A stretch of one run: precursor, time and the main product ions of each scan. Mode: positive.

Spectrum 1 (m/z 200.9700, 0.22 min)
84.960 65
116.988 34
134.999 274
141.102 38
153.009 128
162.994 257
172.978 99
190.989 999
191.989 79
200.973 197

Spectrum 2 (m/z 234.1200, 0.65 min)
74.060 204
150.055 55
188.092 104
217.097 104
234.123 999

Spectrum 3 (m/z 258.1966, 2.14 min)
110.025 45
221.173 61
239.184 202
240.186 56
258.196 999

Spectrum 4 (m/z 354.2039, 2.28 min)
70.884 61
91.058 53
308.196 796
354.202 999

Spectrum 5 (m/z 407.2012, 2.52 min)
70.065 153
84.080 70
156.021 65
243.079 126
407.200 999

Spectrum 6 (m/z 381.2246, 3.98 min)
72.081 67
74.072 53
84.081 60
152.196 58
177.800 67
278.950 92
318.794 73
364.285 87
381.225 999

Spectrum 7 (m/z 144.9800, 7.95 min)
62.929 200
103.956 150
121.966 999
144.982 35

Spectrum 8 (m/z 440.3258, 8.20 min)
59.889 16
158.034 202
305.281 46
426.299 23
440.326 999

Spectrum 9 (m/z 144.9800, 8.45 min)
62.929 187
103.956 143
121.966 999
144.982 31

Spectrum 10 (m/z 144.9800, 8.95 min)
62.929 208
103.956 140
121.966 999
144.982 34

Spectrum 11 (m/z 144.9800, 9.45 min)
62.929 190
103.956 164
121.966 999
144.983 37

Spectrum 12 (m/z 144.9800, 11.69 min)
62.929 171
103.956 110
121.966 999
144.982 42

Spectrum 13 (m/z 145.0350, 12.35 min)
62.929 51
84.960 88
97.007 106
103.955 41
104.009 38
121.966 337
122.019 999

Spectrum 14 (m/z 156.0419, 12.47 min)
71.978 49
72.937 463
74.097 209
83.930 76
90.948 118
96.938 63
97.108 65
102.948 92
113.964 532
114.949 60
114.966 105
115.963 199
131.974 376
132.959 138
133.974 57
142.967 140
156.042 999

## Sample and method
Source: Mus musculus
Acquired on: Q Exactive
Material: feces
Treatment: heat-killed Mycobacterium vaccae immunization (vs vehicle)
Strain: C57BL/6N
Time: day 48
Method: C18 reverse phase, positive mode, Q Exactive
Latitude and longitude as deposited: 40.10 N, 107.25 W
Setting: chronic disruption of rhythms
Social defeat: SHC
Study: ONR Primary - Stool
